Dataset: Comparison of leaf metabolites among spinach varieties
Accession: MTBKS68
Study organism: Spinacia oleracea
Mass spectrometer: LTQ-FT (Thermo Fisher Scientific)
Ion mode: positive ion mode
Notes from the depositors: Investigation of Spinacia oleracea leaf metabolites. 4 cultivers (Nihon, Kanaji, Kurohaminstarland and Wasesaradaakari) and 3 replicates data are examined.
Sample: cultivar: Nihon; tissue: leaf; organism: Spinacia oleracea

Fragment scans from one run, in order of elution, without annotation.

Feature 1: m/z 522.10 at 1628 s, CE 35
345.18 / 50, 346.10 / 100

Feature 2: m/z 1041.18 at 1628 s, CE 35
613.38 / 33, 615.08 / 18, 649.07 / 19, 672.89 / 31, 743.21 / 27, 855.14 / 32, 879.09 / 100, 913.56 / 39, 959.71 / 56, 980.21 / 30
984.40 / 27, 1003.60 / 14, 1004.65 / 44

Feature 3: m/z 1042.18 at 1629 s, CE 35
474.24 / 10, 620.01 / 13, 640.56 / 8, 705.76 / 9, 813.43 / 18, 816.78 / 66, 820.19 / 17, 866.34 / 16, 920.48 / 44, 935.18 / 10
998.04 / 100, 1005.98 / 18, 1017.36 / 48, 1022.42 / 47

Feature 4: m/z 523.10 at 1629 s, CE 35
345.15 / 44, 346.09 / 43, 347.09 / 100

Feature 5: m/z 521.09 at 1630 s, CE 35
345.09 / 100

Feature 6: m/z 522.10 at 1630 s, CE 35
345.19 / 54, 346.11 / 100

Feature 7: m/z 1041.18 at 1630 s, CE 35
360.09 / 39, 501.73 / 13, 607.58 / 13, 619.25 / 65, 661.17 / 11, 713.09 / 54, 771.00 / 30, 791.97 / 17, 854.53 / 7, 942.96 / 100
1023.49 / 48

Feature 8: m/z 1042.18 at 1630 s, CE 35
584.50 / 29, 663.18 / 19, 803.34 / 28, 880.33 / 13, 881.21 / 20, 904.47 / 79, 979.77 / 99, 1002.66 / 50, 1008.42 / 100, 1013.74 / 43
1017.03 / 51, 1019.27 / 18, 1020.45 / 16, 1022.52 / 44

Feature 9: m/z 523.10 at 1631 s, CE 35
345.07 / 52, 346.05 / 66, 347.05 / 100

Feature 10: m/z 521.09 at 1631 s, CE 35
345.04 / 100

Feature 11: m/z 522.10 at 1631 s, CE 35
345.19 / 49, 346.11 / 100

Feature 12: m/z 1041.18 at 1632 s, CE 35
453.16 / 12, 696.16 / 17, 759.33 / 5, 769.24 / 9, 825.23 / 30, 907.25 / 52, 921.39 / 100, 927.61 / 19, 995.35 / 94, 996.05 / 13
1013.16 / 10, 1024.52 / 26

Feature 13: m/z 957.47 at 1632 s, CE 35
456.89 / 9, 648.41 / 7, 875.30 / 17, 885.05 / 33, 929.80 / 100

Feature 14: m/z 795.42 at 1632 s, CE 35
433.16 / 18, 666.22 / 20, 667.35 / 21, 707.33 / 21, 745.72 / 19, 750.84 / 56, 753.66 / 22, 774.65 / 100, 775.90 / 35, 776.96 / 68
777.60 / 35, 778.65 / 69, 779.58 / 61, 781.15 / 18

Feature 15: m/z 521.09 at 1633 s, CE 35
345.07 / 100

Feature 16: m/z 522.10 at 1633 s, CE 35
345.06 / 100, 346.08 / 89

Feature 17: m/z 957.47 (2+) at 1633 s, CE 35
620.33 / 18, 633.25 / 7, 833.03 / 19, 939.79 / 23, 1152.78 / 14, 1224.68 / 5, 1246.48 / 10, 1290.15 / 100, 1330.28 / 11

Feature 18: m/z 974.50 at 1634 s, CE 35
441.09 / 25, 471.35 / 49, 486.96 / 24, 699.66 / 29, 736.10 / 81, 768.32 / 64, 775.07 / 100, 792.63 / 43, 798.94 / 69, 870.73 / 28
918.63 / 37, 921.21 / 41, 950.25 / 48, 962.53 / 49

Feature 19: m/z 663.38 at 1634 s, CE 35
319.01 / 27, 391.14 / 44, 405.23 / 29, 413.36 / 100, 469.11 / 40, 487.08 / 57, 553.41 / 32, 575.50 / 39, 601.45 / 41, 616.81 / 33
627.09 / 33, 631.37 / 39, 644.91 / 66, 650.83 / 30

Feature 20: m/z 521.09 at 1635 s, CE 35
345.11 / 100

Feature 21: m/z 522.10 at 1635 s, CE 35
345.10 / 45, 346.08 / 100

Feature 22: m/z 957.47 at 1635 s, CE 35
455.33 / 9, 534.31 / 9, 591.28 / 44, 662.30 / 10, 755.34 / 11, 773.41 / 9, 796.30 / 15, 810.70 / 42, 854.94 / 34, 883.90 / 100
896.31 / 32, 925.68 / 7, 941.51 / 35

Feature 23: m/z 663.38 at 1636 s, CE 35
377.20 / 16, 413.35 / 24, 425.16 / 17, 451.16 / 18, 487.03 / 60, 551.04 / 14, 557.44 / 14, 614.16 / 20, 619.31 / 15, 629.43 / 20
630.96 / 18, 645.16 / 100, 648.65 / 15, 650.37 / 27

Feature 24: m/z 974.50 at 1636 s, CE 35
413.07 / 9, 440.95 / 22, 776.39 / 20, 796.75 / 82, 863.69 / 69, 904.26 / 16, 904.95 / 57, 934.79 / 100, 955.83 / 78

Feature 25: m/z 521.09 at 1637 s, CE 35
345.06 / 100

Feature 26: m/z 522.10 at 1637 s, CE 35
345.08 / 42, 346.07 / 100

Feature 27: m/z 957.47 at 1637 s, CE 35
433.71 / 64, 491.11 / 22, 496.57 / 82, 515.36 / 80, 600.11 / 47, 727.31 / 100, 735.03 / 24, 777.38 / 40, 812.30 / 16, 917.95 / 43

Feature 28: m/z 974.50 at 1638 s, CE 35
497.64 / 11, 498.29 / 18, 557.31 / 13, 717.31 / 16, 782.42 / 49, 785.60 / 23, 795.21 / 45, 799.21 / 20, 883.26 / 41, 902.44 / 51
927.26 / 76, 937.84 / 100, 956.61 / 79, 958.13 / 15

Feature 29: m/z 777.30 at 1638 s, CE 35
607.08 / 90, 702.57 / 44, 714.05 / 46, 719.03 / 40, 735.60 / 38, 739.47 / 34, 743.57 / 44, 746.00 / 39, 746.89 / 33, 752.12 / 100
755.84 / 51, 757.81 / 51, 758.58 / 37, 760.01 / 32

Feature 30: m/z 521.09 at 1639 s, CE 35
345.06 / 100

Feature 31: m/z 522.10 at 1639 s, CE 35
345.07 / 70, 346.06 / 100

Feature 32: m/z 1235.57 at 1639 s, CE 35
1029.44 / 69, 1066.06 / 30, 1133.88 / 39, 1136.22 / 26, 1146.13 / 41, 1168.40 / 35, 1174.75 / 38, 1181.27 / 26, 1185.11 / 34, 1188.10 / 57
1195.15 / 75, 1201.69 / 100, 1203.11 / 44, 1211.85 / 21

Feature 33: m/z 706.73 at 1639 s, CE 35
396.31 / 38, 593.56 / 38, 606.84 / 100, 611.93 / 99, 654.26 / 40, 655.95 / 61, 658.25 / 65, 668.82 / 50, 680.62 / 37, 682.09 / 45
683.14 / 33, 684.07 / 49, 686.68 / 50, 693.92 / 34

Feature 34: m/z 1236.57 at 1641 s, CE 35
770.13 / 18, 860.56 / 6, 966.51 / 17, 1024.35 / 17, 1057.17 / 100, 1059.58 / 25, 1060.27 / 34, 1097.67 / 22, 1109.84 / 10, 1130.18 / 15
1142.43 / 6, 1168.82 / 10, 1189.96 / 20, 1207.69 / 21

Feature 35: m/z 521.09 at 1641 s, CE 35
345.09 / 100

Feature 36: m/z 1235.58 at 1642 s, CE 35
621.14 / 29, 1146.25 / 33, 1153.20 / 46, 1164.21 / 70, 1168.69 / 100, 1170.69 / 41, 1188.04 / 73, 1197.21 / 56, 1197.99 / 57, 1206.28 / 74
1209.16 / 68, 1210.00 / 84, 1216.67 / 35, 1219.13 / 92

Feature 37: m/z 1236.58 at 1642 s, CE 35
826.83 / 26, 989.65 / 53, 1057.67 / 29, 1061.02 / 31, 1073.96 / 26, 1121.61 / 39, 1142.47 / 37, 1187.91 / 52, 1197.85 / 46, 1206.94 / 65
1210.42 / 39, 1211.36 / 93, 1214.01 / 100, 1217.84 / 66

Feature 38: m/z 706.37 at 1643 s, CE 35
493.57 / 28, 607.01 / 100, 612.07 / 49, 654.25 / 33, 658.38 / 57, 671.43 / 25, 675.42 / 27, 680.24 / 58, 681.83 / 42, 682.77 / 25
683.54 / 29, 684.31 / 36, 688.65 / 30, 693.80 / 35

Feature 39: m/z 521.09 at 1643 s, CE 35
345.06 / 100

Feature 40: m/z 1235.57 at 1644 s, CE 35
354.06 / 14, 672.85 / 12, 874.23 / 12, 1030.41 / 21, 1136.88 / 14, 1138.50 / 17, 1158.15 / 75, 1165.45 / 25, 1194.38 / 50, 1195.47 / 100
1202.04 / 56, 1205.98 / 41, 1210.63 / 41, 1212.04 / 45

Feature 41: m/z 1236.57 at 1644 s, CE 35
977.50 / 20, 1050.47 / 8, 1056.05 / 19, 1084.52 / 31, 1113.84 / 24, 1130.09 / 24, 1141.81 / 12, 1143.26 / 25, 1171.17 / 56, 1178.06 / 25
1198.86 / 26, 1207.73 / 74, 1215.44 / 100, 1217.73 / 45

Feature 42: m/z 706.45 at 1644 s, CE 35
593.59 / 33, 606.84 / 100, 649.98 / 31, 658.14 / 82, 663.01 / 42, 668.60 / 41, 683.99 / 51, 686.38 / 63, 688.39 / 26, 689.10 / 33
691.15 / 42

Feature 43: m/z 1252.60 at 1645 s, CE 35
448.13 / 10, 467.06 / 15, 1020.22 / 100, 1129.66 / 48, 1220.47 / 16

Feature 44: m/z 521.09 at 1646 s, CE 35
345.11 / 100

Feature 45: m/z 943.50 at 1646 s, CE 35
542.11 / 9, 587.79 / 56, 752.53 / 100, 763.06 / 10, 769.31 / 53, 781.37 / 47, 805.31 / 21, 824.57 / 35, 841.47 / 35, 846.73 / 47
885.62 / 9

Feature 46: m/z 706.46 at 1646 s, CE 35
606.94 / 100, 607.92 / 48, 611.83 / 55, 646.01 / 27, 653.98 / 24, 658.12 / 60, 666.42 / 26, 682.41 / 59, 683.94 / 89, 686.27 / 31
689.09 / 24, 691.03 / 21

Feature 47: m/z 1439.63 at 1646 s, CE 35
860.28 / 21, 1202.04 / 29, 1297.91 / 27, 1314.74 / 100, 1363.51 / 14, 1417.83 / 16

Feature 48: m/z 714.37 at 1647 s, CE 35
359.90 / 17, 464.18 / 9, 551.57 / 16, 561.18 / 31, 637.49 / 10, 643.57 / 9, 669.32 / 9, 676.46 / 9, 682.43 / 11, 685.71 / 23
689.14 / 10, 695.37 / 25, 697.03 / 100, 700.64 / 11

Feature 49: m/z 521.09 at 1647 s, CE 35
345.08 / 100

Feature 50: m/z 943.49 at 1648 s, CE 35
486.13 / 22, 491.42 / 11, 522.57 / 7, 596.45 / 36, 661.29 / 76, 663.25 / 35, 792.73 / 71, 795.30 / 7, 805.32 / 30, 821.44 / 73
871.10 / 100

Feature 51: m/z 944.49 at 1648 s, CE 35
586.11 / 64, 791.79 / 9, 810.63 / 12, 845.62 / 6, 898.92 / 100, 901.56 / 10, 905.22 / 8, 917.57 / 63, 926.69 / 4, 928.17 / 33

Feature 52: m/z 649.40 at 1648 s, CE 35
360.10 / 21, 448.32 / 64, 491.84 / 22, 556.76 / 20, 561.01 / 51, 567.10 / 19, 569.13 / 33, 587.24 / 17, 605.14 / 69, 612.86 / 74
622.42 / 34, 631.14 / 100, 632.08 / 82, 633.63 / 98

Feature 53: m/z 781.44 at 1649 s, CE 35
548.47 / 29, 607.72 / 42, 627.70 / 76, 664.47 / 45, 667.00 / 38, 690.28 / 44, 692.34 / 60, 715.93 / 57, 724.68 / 41, 749.16 / 28
750.77 / 64, 759.93 / 100, 764.50 / 55, 765.39 / 49

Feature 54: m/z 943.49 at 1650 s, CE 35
499.15 / 39, 603.04 / 12, 757.49 / 57, 761.74 / 63, 767.23 / 9, 791.35 / 33, 840.56 / 43, 854.95 / 35, 858.81 / 7, 879.48 / 76
895.41 / 100, 917.79 / 26

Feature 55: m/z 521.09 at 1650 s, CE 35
345.09 / 100

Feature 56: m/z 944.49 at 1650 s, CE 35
355.98 / 56, 392.61 / 100, 396.11 / 17, 423.38 / 52, 442.08 / 16, 782.80 / 44, 815.28 / 17, 878.48 / 12, 894.35 / 61, 901.69 / 38
912.46 / 31, 926.29 / 27

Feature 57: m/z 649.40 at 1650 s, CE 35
288.89 / 12, 299.11 / 15, 359.96 / 20, 448.30 / 41, 456.85 / 26, 487.79 / 22, 491.90 / 18, 558.35 / 13, 560.98 / 58, 605.17 / 85
612.16 / 21, 613.13 / 14, 631.17 / 100, 633.62 / 95

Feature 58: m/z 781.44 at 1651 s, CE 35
582.85 / 20, 613.87 / 45, 620.75 / 17, 627.73 / 100, 688.62 / 35, 706.77 / 21, 715.58 / 70, 721.32 / 20, 735.87 / 25, 750.45 / 43
760.62 / 27, 763.13 / 83, 764.79 / 26, 766.02 / 21

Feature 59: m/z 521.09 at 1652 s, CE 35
345.09 / 100

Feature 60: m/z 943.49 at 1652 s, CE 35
380.20 / 38, 421.49 / 38, 459.26 / 21, 580.14 / 22, 683.30 / 34, 743.43 / 37, 767.49 / 26, 772.90 / 56, 791.14 / 26, 821.44 / 88
910.74 / 100

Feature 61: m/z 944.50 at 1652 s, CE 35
334.04 / 19, 446.28 / 7, 733.61 / 16, 858.09 / 14, 882.86 / 65, 885.82 / 4, 902.15 / 100, 926.05 / 20

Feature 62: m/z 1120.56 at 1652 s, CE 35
938.27 / 26, 988.14 / 100, 1076.64 / 74

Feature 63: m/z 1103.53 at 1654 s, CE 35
486.01 / 44, 607.82 / 10, 647.37 / 16, 648.36 / 21, 649.26 / 21, 665.30 / 61, 666.29 / 100, 667.42 / 34, 892.41 / 13, 901.08 / 20
980.65 / 10, 1044.46 / 17, 1084.55 / 23, 1085.45 / 42

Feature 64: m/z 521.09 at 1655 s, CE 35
345.07 / 100

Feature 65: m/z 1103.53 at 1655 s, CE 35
485.34 / 48, 486.41 / 59, 599.34 / 24, 618.23 / 26, 647.25 / 28, 648.36 / 25, 665.36 / 68, 666.21 / 100, 667.28 / 54, 827.63 / 29
892.73 / 33, 980.19 / 35, 1020.29 / 42, 1085.47 / 34

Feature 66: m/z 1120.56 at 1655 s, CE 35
792.61 / 5, 829.55 / 20, 964.22 / 5, 975.63 / 100, 998.36 / 16, 1050.04 / 15, 1066.61 / 5, 1077.92 / 10

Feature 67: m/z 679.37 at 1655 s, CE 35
315.27 / 19, 457.06 / 34, 487.62 / 29, 503.08 / 46, 507.88 / 41, 522.34 / 87, 575.29 / 20, 611.35 / 29, 633.33 / 20, 635.46 / 24
643.47 / 32, 646.56 / 96, 647.28 / 100, 661.14 / 43

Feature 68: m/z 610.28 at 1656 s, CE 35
195.13 / 19, 236.27 / 9, 365.19 / 14, 366.27 / 13, 368.26 / 11, 369.25 / 12, 397.21 / 81, 398.23 / 100, 436.19 / 11, 437.26 / 11
448.17 / 90, 449.27 / 100, 577.39 / 15, 578.30 / 34

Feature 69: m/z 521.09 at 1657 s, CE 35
345.11 / 100

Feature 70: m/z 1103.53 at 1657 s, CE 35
486.42 / 52, 487.40 / 27, 488.26 / 51, 648.24 / 38, 649.27 / 39, 665.42 / 64, 666.31 / 100, 667.27 / 50, 978.78 / 41, 1004.81 / 22
1020.51 / 44, 1059.54 / 23, 1076.99 / 48, 1085.40 / 39

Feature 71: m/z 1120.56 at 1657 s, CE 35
625.41 / 9, 723.20 / 6, 735.21 / 22, 940.56 / 13, 963.58 / 69, 1034.42 / 63, 1059.45 / 78, 1076.24 / 16, 1097.05 / 100

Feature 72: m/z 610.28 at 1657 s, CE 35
195.12 / 21, 236.14 / 8, 365.25 / 11, 366.24 / 14, 368.19 / 10, 369.26 / 9, 397.21 / 79, 398.21 / 100, 436.17 / 13, 437.21 / 13
448.18 / 96, 449.20 / 100, 577.19 / 10, 578.20 / 32

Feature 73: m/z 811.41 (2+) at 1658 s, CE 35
666.25 / 15, 666.90 / 7, 680.23 / 56, 680.98 / 17, 723.01 / 21, 728.10 / 10, 736.70 / 100, 737.50 / 39, 788.40 / 19, 789.05 / 7
793.98 / 6, 1066.48 / 7, 1165.49 / 21, 1222.46 / 9

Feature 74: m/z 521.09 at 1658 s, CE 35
345.04 / 100

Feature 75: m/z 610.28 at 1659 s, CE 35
195.10 / 22, 236.18 / 11, 365.19 / 14, 366.23 / 14, 368.20 / 11, 369.25 / 7, 397.22 / 94, 398.21 / 83, 436.16 / 14, 437.22 / 10
448.19 / 100, 449.18 / 80, 577.24 / 16, 578.19 / 30

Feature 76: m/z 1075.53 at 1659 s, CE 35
467.38 / 21, 468.58 / 18, 511.31 / 13, 913.36 / 20, 968.08 / 100, 1012.95 / 91, 1014.21 / 15, 1017.71 / 7, 1057.35 / 13, 1060.93 / 32

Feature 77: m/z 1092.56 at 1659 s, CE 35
393.80 / 8, 736.50 / 29, 737.63 / 39, 877.66 / 73, 915.98 / 18, 930.30 / 45, 1020.78 / 100, 1028.28 / 36, 1056.35 / 11

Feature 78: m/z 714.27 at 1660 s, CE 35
359.91 / 17, 561.15 / 17, 611.96 / 7, 621.35 / 6, 644.08 / 10, 651.02 / 7, 676.77 / 8, 678.53 / 8, 689.37 / 6, 691.14 / 8
694.04 / 7, 695.41 / 19, 697.08 / 100, 699.97 / 8

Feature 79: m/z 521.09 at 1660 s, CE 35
345.05 / 100, 359.14 / 5

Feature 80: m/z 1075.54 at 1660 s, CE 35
633.50 / 15, 647.27 / 11, 675.35 / 27, 817.62 / 64, 828.51 / 7, 833.43 / 10, 913.55 / 18, 915.44 / 23, 924.74 / 6, 925.56 / 29
955.52 / 21, 970.66 / 100, 981.30 / 13, 987.81 / 5

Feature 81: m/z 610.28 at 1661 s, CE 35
195.16 / 20, 236.20 / 9, 365.20 / 12, 366.32 / 11, 368.24 / 10, 369.31 / 10, 397.20 / 70, 398.23 / 97, 436.18 / 10, 437.13 / 13
448.18 / 76, 449.17 / 100, 577.24 / 9, 578.31 / 37

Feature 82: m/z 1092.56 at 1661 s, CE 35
593.69 / 24, 668.38 / 34, 739.94 / 100, 750.22 / 69, 960.32 / 55, 1048.61 / 21, 1060.42 / 41

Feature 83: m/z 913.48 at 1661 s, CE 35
301.04 / 11, 374.28 / 7, 497.33 / 7, 554.12 / 58, 554.80 / 40, 564.98 / 22, 825.84 / 39, 864.03 / 100, 869.49 / 16, 895.47 / 17

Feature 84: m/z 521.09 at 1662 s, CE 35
345.06 / 100, 359.10 / 13

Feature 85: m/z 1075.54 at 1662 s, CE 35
513.34 / 45, 559.47 / 46, 826.88 / 13, 957.09 / 100, 1057.90 / 15

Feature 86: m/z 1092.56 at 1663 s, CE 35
469.43 / 6, 560.50 / 7, 574.38 / 8, 730.63 / 17, 771.48 / 16, 779.44 / 24, 873.98 / 79, 876.02 / 18, 942.06 / 7, 1058.53 / 18
1067.61 / 100

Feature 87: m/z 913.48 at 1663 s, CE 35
300.28 / 17, 359.76 / 12, 558.13 / 24, 560.45 / 12, 570.87 / 16, 619.19 / 10, 647.27 / 13, 728.64 / 10, 736.17 / 18, 764.18 / 20
792.59 / 33, 863.44 / 100, 892.75 / 52, 896.32 / 53

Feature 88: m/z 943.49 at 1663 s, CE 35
535.39 / 100, 664.55 / 45, 723.65 / 21, 731.38 / 18, 766.65 / 19, 767.26 / 31, 924.56 / 36, 925.37 / 29

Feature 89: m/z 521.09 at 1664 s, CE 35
345.06 / 100, 359.05 / 18

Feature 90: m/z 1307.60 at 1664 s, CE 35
715.37 / 36, 793.43 / 100, 1145.47 / 45, 1271.56 / 84

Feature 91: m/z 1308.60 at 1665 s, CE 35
684.22 / 19, 999.43 / 13, 1146.55 / 13, 1275.78 / 100, 1290.67 / 12
